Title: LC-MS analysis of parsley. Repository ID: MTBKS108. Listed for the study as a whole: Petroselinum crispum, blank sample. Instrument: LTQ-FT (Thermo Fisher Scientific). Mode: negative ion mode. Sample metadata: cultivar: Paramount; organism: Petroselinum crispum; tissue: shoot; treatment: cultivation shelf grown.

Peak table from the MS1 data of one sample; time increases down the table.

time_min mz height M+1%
9.81 474.9233 5.7e4 -
9.81 473.9258 4.9e4 -
9.81 158.9785 4.9e4 -
9.81 516.9683 3.4e4 -
9.81 606.8792 3.3e4 -
9.81 739.8513 3.1e4 -
9.81 488.9012 2.8e4 -
9.81 802.8488 2.7e4 96
9.81 859.8352 2.6e4 -
9.81 867.8237 2.5e4 97
9.81 672.8915 2.4e4 -
9.81 737.8679 2.4e4 125
9.81 969.8153 2.2e4 -
9.81 624.3887 2.1e4 -
9.81 610.5650 2.1e4 -
9.81 788.8491 2.0e4 97
9.81 610.3915 2.0e4 -
9.81 576.8884 2.0e4 -
9.81 561.1996 2.0e4 -
9.81 975.8252 1.8e4 -
9.81 510.9092 1.7e4 -
9.81 961.8146 1.7e4 -
9.81 518.0939 1.7e4 -
9.81 596.3900 1.6e4 -
9.81 552.4066 1.6e4 -
9.81 755.3452 1.5e4 -
9.81 796.3461 1.5e4 -
9.81 687.8669 1.5e4 113
9.81 406.9104 1.5e4 -
9.81 276.9533 1.3e4 -
9.81 788.3577 1.1e4 -
9.88 602.8816 1.6e5 61
9.88 630.8770 1.2e5 -
9.88 631.8782 9.3e4 -
9.88 745.8592 7.8e4 51
9.88 689.8678 4.8e4 45
9.88 716.8618 4.2e4 72
9.88 519.2157 4.0e4 -
9.88 876.8126 3.6e4 72
9.88 690.8644 3.3e4 -
9.88 562.0771 3.2e4 -
9.88 847.8300 2.9e4 47
9.88 614.7471 2.8e4 -
9.88 632.3785 2.8e4 -
9.88 750.2116 2.5e4 -
9.88 810.8351 2.5e4 78
9.88 959.6729 2.4e4 -
9.88 747.3527 2.4e4 -
9.88 677.0307 2.2e4 -
9.88 833.8499 2.2e4 -
9.88 861.3349 2.1e4 169
9.88 745.3600 2.0e4 -
9.88 524.8866 2.0e4 -
9.88 933.7979 1.8e4 -
9.88 932.8173 1.7e4 -
9.88 968.8243 1.7e4 -
9.95 418.8939 1.6e5 18
9.95 618.8559 1.2e5 56
9.95 632.8762 9.9e4 39
9.95 646.8517 9.2e4 47
9.95 760.8317 7.7e4 -
9.95 762.8330 7.3e4 42
9.95 761.8332 6.6e4 -
9.95 688.8678 5.0e4 56
9.95 304.9141 4.8e4 -
9.95 574.8877 4.6e4 40
9.95 520.8936 4.4e4 -
9.95 662.8290 4.3e4 44
9.95 776.8061 4.0e4 -
9.95 696.8582 3.9e4 59
9.95 875.8123 3.6e4 55
9.95 174.9561 3.5e4 -
9.95 517.7193 3.3e4 -
9.95 962.2678 3.2e4 -
9.95 704.8336 3.2e4 -
9.95 732.8369 3.2e4 -
9.95 681.3777 2.8e4 94
9.95 818.8260 2.8e4 -
9.95 734.8378 2.7e4 -
9.95 563.8363 2.7e4 -
9.95 796.8436 2.7e4 -
9.95 753.8453 2.7e4 90
9.95 967.4312 2.3e4 -
9.95 490.9001 2.0e4 -
9.95 618.3819 1.9e4 -
9.95 639.8638 1.7e4 -
9.95 574.3843 1.7e4 -
9.95 303.9119 1.6e4 -
9.95 560.7567 1.2e4 -
10.01 548.8524 7.1e4 32
10.01 275.9569 2.9e4 -
10.01 778.8115 2.5e4 -
10.01 862.8225 2.4e4 -
10.01 634.8279 2.3e4 -
10.73 212.9208 1.6e5 -
10.73 702.7114 8.6e4 -
10.73 348.8954 5.9e4 -
10.73 214.9189 2.0e4 -
10.84 348.8437 1.3e5 -
10.84 646.6375 8.7e4 -
10.90 438.7612 1.5e5 -
10.90 560.6783 1.2e5 -
10.90 180.9213 1.1e5 -
10.90 522.7222 1.0e5 -
10.90 1124.1100 3.0e4 -
10.90 388.7969 2.5e4 -
10.96 302.8383 9.6e4 -
10.96 516.9718 3.9e4 -
10.96 518.4643 3.4e4 -
11.02 386.7995 1.3e5 -
11.02 640.6806 1.1e5 -
11.02 556.7212 1.0e5 -
11.02 472.7595 5.8e4 -
11.02 538.7515 4.7e4 -
11.09 562.9566 5.5e4 -
11.14 700.7132 1.3e5 -
11.14 532.7925 9.3e4 -
11.14 888.6048 7.6e4 -
11.14 448.8300 6.6e4 -
11.31 264.8919 1.2e5 -
11.31 706.6687 9.1e4 -
11.31 790.6381 8.9e4 -
11.36 890.5733 1.6e5 -
11.36 518.7753 1.4e5 -
11.36 808.6158 1.3e5 -
11.36 602.7354 1.2e5 -
11.36 892.5713 1.1e5 -
11.36 962.2527 1.0e5 -
11.36 750.2141 7.8e4 -
11.36 434.8114 7.0e4 -
11.40 612.6495 8.1e4 -
11.40 1124.1244 7.0e4 -
11.46 784.6742 7.6e4 -
11.46 520.4661 3.9e4 -
11.52 538.7378 1.7e5 -
11.52 624.6948 1.6e5 -
11.52 876.5820 1.5e5 -
11.52 964.8390 1.1e5 -
11.52 636.7245 1.0e5 -
11.52 432.8569 8.1e4 -
11.52 959.6772 6.6e4 -
11.52 560.3265 5.8e4 -
11.52 214.9188 4.4e4 -
11.57 298.8797 1.7e5 -
11.57 804.6418 1.2e5 -
11.57 517.7199 1.1e5 -
11.57 562.9584 8.6e4 -
11.57 348.8961 8.5e4 -
11.57 519.2151 8.5e4 -
11.57 561.1967 8.4e4 -
11.57 520.7175 6.0e4 -
11.57 258.9262 4.8e4 -
11.62 392.9840 1.1e5 -
11.69 309.0223 1.3e5 -
11.91 367.0651 3.3e4 -
11.97 435.1348 7.2e4 -
12.01 331.0545 1.5e5 -
12.01 244.0223 1.2e5 -
12.01 312.0933 9.5e4 -
12.01 293.0988 6.1e4 -
12.01 298.1141 6.1e4 -
12.01 337.0538 4.8e4 -
12.05 417.1242 9.9e4 -
12.05 237.0616 9.4e4 -
12.05 269.0513 4.0e4 -
12.10 217.0296 1.2e5 -
12.10 245.0431 6.1e4 -
12.10 373.0986 4.1e4 -
12.10 1127.6604 3.1e4 -
12.16 179.0559 1.2e5 -
12.16 223.0456 8.2e4 -
12.16 355.0882 7.4e4 -
12.22 219.0453 1.4e5 -
12.22 439.0857 1.1e5 -
12.22 427.1198 5.0e4 -
12.22 520.3402 2.8e4 -
12.29 419.1401 1.5e5 -
12.29 537.1662 1.3e5 -
12.29 562.1964 1.1e5 -
12.29 811.2314 8.9e4 -
12.29 271.0665 7.4e4 -
12.29 239.0768 6.9e4 -
12.29 421.1559 6.4e4 -
12.29 614.7462 5.8e4 -
12.29 269.0879 3.7e4 -
12.35 255.0723 1.0e5 -
12.35 357.1253 8.2e4 -
12.35 562.0774 5.8e4 -
12.35 747.0930 4.8e4 -
12.35 748.6507 4.0e4 -
12.35 560.7625 3.7e4 -
12.35 520.4659 3.0e4 -
12.40 379.1003 1.0e5 -
12.40 699.2201 1.0e5 -
12.40 317.1088 8.5e4 -
12.40 581.1924 7.4e4 -
12.44 541.1354 3.4e4 -
12.48 224.0410 9.6e4 -
12.48 1011.2374 9.4e4 -
12.48 315.0933 3.7e4 -
12.48 593.1563 3.5e4 -
12.48 1105.2906 3.4e4 -
12.48 842.1780 2.9e4 -
12.52 1171.2756 1.1e5 -
12.52 768.0591 1.0e5 -
12.52 908.2703 9.8e4 -
12.52 741.2296 9.3e4 24
12.52 748.2357 6.9e4 -
12.52 679.2127 5.7e4 -
12.52 812.1693 4.8e4 -
12.52 702.0878 4.5e4 -
12.56 770.1573 1.6e5 -
12.56 639.1976 8.7e4 -
12.56 610.1229 6.3e4 -
12.56 871.1235 3.0e4 -
12.60 331.0879 7.7e4 -
12.60 740.1493 2.4e4 -
12.60 509.0721 1.8e4 -
12.64 477.0611 1.0e5 -
12.64 580.1113 3.5e4 -
12.64 652.1326 3.4e4 -
12.64 301.0778 2.0e4 -
12.69 605.1560 1.2e5 -
12.69 339.0730 7.3e4 -
12.69 521.1711 6.7e4 -
12.69 449.1512 6.5e4 -
12.69 578.0098 3.2e4 -
12.69 308.0025 2.8e4 -
12.69 403.1104 2.4e4 -
12.69 267.0719 2.2e4 -
12.76 346.0982 1.1e5 -
12.81 579.1768 1.1e5 -
12.81 718.2237 8.0e4 -
12.81 640.2049 2.1e4 -
12.85 609.1877 1.0e5 -
12.85 699.2229 6.6e4 -
12.85 967.4417 4.9e4 -
12.93 431.1038 1.1e5 -
12.97 959.6967 5.0e4 -
12.97 404.1685 4.3e4 -
12.97 402.0889 3.6e4 -
12.97 404.0260 2.9e4 -
12.97 387.1842 1.4e4 -
13.01 377.0850 9.0e4 -
13.01 145.8492 3.6e4 -
13.01 729.0203 3.5e4 -
13.01 729.5310 2.8e4 -
13.01 729.4828 2.1e4 -
13.06 729.4304 4.3e4 -
13.06 1124.1195 4.1e4 -
13.11 727.2144 1.0e5 -
13.11 426.1254 4.6e4 -
13.11 697.2058 3.9e4 -
13.11 385.0977 2.7e4 -
13.11 387.0671 2.3e4 -
13.11 387.1619 1.5e4 -
13.22 959.6841 4.4e4 -
13.22 730.0267 1.7e4 -
13.32 399.1144 1.6e5 -
13.32 1123.3176 7.4e4 -
13.32 106.6361 4.2e4 -
13.32 518.0936 2.8e4 -
13.32 533.3840 2.6e4 -
13.37 401.1303 1.4e5 -
13.37 925.2429 1.0e5 -
13.37 565.1616 7.8e4 -
13.37 533.2624 5.8e4 -
13.37 562.0761 5.4e4 -
13.37 1127.6736 5.2e4 -
13.37 533.0414 4.1e4 -
13.37 533.2995 3.3e4 -
13.37 518.9589 2.7e4 -
13.44 237.0614 1.4e5 -
13.44 381.1030 1.2e5 -
13.44 517.7204 1.1e5 -
13.44 563.8392 8.5e4 -
13.44 519.2144 7.9e4 -
13.44 612.6500 6.6e4 -
13.44 561.1988 6.1e4 -
13.44 520.4675 3.9e4 -
13.50 289.0328 9.1e4 -
13.50 605.1540 7.5e4 -
13.50 750.2145 6.1e4 -
13.50 520.7191 3.9e4 -
13.50 281.0511 3.7e4 -
13.50 383.2017 3.6e4 -
13.50 532.9585 2.9e4 -
13.57 373.1359 1.3e5 14
13.57 1122.3562 4.0e4 -
13.61 1093.3083 9.7e4 -
13.61 863.2861 9.5e4 -
13.61 359.1188 9.3e4 -
13.66 439.0785 1.1e5 -
13.66 329.0722 8.6e4 -
13.71 403.1096 1.2e5 -
13.71 269.0512 1.2e5 -
13.71 251.0406 8.7e4 -
13.76 223.0456 1.0e5 -
13.76 491.1596 9.8e4 -
13.76 205.0352 5.4e4 -
13.76 547.1507 5.1e4 -
13.82 269.0875 3.5e4 -
13.87 562.9564 7.6e4 -
13.87 399.0783 7.6e4 -
13.87 1120.6340 5.0e4 -
13.87 560.7555 3.0e4 -
13.94 617.1175 1.6e5 -
13.94 397.0619 1.2e5 -
13.94 191.0194 1.0e5 -
13.94 962.2519 7.2e4 -
13.94 747.0945 7.0e4 -
13.94 614.7481 6.6e4 -
13.94 455.1010 4.4e4 -
13.94 967.4291 4.2e4 -
13.94 846.0928 2.8e4 -
13.99 440.0971 1.4e5 -
13.99 648.1936 1.2e5 -
13.99 429.1246 8.7e4 -
13.99 480.4941 3.3e4 -
14.04 637.1699 6.4e4 -
14.09 347.0017 7.2e4 -
14.14 304.9914 1.5e5 7
14.14 364.0880 1.0e5 -
14.14 689.1181 5.2e4 -
14.20 417.0068 2.0e4 -
14.31 374.9966 1.6e5 15
14.35 510.1026 7.3e4 23
14.35 686.9847 6.6e4 -
14.35 395.0458 4.1e4 -
14.35 499.1282 3.2e4 -
14.35 707.1851 3.1e4 -
14.35 863.0099 1.9e4 -
14.35 561.1991 1.9e4 -
14.39 1029.0994 5.3e4 -
14.39 621.0345 5.2e4 -
14.39 891.0111 4.9e4 -
14.39 460.9655 3.9e4 -
14.39 459.9560 2.3e4 -
14.39 587.1470 2.3e4 -
14.39 483.0758 1.7e4 -
14.44 887.2519 7.4e4 36
14.44 825.0713 3.9e4 -
14.44 717.1078 3.6e4 -
14.44 517.7198 2.9e4 -
14.44 612.6483 2.3e4 -
14.44 789.6226 1.5e4 -
14.49 573.1657 1.4e5 24
14.49 377.0354 3.4e4 -
14.49 681.0629 2.1e4 -
14.49 237.0244 1.3e4 -
14.54 445.1200 4.6e4 -
14.54 759.1210 4.5e4 -
14.54 473.1508 2.6e4 -
14.54 414.9913 2.3e4 -
14.54 390.9607 1.2e4 -
14.61 515.1255 1.3e5 18
14.61 349.0406 3.5e4 -
14.61 925.2029 3.2e4 -
14.61 344.9867 1.9e4 -
14.61 755.0645 1.6e4 -
14.66 304.9913 1.2e5 11
14.66 517.1400 9.5e4 -
14.66 647.1056 3.9e4 -
14.66 689.1159 3.2e4 -
14.66 476.9694 2.8e4 -
14.66 781.1924 2.7e4 -
14.66 173.0089 2.2e4 -
14.66 614.1686 1.9e4 -
14.66 179.0559 1.7e4 -
14.66 454.9759 1.5e4 -
14.66 546.2067 1.4e4 -
14.72 415.1455 4.9e4 -
14.72 433.0015 2.2e4 -
14.72 743.0718 1.8e4 -
14.78 362.9965 8.7e4 -
14.87 993.0986 5.3e4 -
14.87 695.1869 2.4e4 -
14.87 458.9582 2.2e4 -
14.92 518.9759 4.6e4 -
14.92 669.0610 3.1e4 -
14.92 837.2122 2.9e4 -
14.92 560.3247 1.4e4 -
14.92 787.0666 1.3e4 -
14.97 367.0515 6.4e4 16
14.97 880.9648 5.3e4 -
14.97 666.9458 2.5e4 -
14.97 875.2561 1.6e4 -
15.03 971.1156 1.8e4 -
15.03 994.0981 1.7e4 -
15.03 748.9529 1.5e4 -
15.03 520.7198 1.4e4 -
15.07 439.0756 4.7e4 -
15.07 599.0299 3.4e4 -
15.07 436.9646 2.5e4 -
15.07 1105.2253 2.4e4 -
15.07 636.9864 2.0e4 -
15.07 665.9414 1.9e4 -
15.07 959.6906 1.8e4 -
15.07 481.0215 1.5e4 -
15.07 1122.3580 1.5e4 -
